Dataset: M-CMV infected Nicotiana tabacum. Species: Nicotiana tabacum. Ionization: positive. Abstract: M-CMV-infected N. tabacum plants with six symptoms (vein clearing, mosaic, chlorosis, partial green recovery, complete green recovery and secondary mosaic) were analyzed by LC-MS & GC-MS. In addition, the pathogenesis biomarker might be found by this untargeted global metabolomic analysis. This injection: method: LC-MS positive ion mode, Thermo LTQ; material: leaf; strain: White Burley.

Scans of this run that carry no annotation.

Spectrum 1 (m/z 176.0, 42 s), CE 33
#1 158.0,3
#2 159.0,100

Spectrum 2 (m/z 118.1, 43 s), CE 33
#1 87.0,4
#2 99.9,87
#3 100.8,11
#4 117.9,100

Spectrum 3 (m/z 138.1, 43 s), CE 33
#1 90.9,4
#2 108.9,2
#3 119.0,9
#4 120.0,1
#5 138.0,100

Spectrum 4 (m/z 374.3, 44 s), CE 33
#1 170.0,9
#2 338.2,24
#3 339.1,100
#4 355.5,1
#5 356.2,3
#6 357.0,6

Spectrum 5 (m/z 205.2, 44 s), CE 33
#1 149.1,2
#2 158.1,2
#3 159.0,2
#4 169.0,6
#5 169.9,37
#6 186.1,16
#7 187.1,100
#8 188.0,3

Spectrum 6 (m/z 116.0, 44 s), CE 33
#1 69.9,31
#2 97.0,1
#3 116.0,100

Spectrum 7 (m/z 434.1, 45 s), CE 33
#1 162.9,2
#2 254.9,63
#3 416.3,25
#4 417.0,100

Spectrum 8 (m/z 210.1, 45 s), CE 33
#1 193.1,100

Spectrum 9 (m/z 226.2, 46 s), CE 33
#1 84.9,2
#2 103.0,21
#3 123.9,100
#4 125.0,7

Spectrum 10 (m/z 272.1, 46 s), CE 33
#1 255.0,100

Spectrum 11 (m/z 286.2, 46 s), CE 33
#1 124.0,100
#2 251.1,10
#3 268.9,6

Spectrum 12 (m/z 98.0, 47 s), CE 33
#1 96.9,6
#2 97.9,100
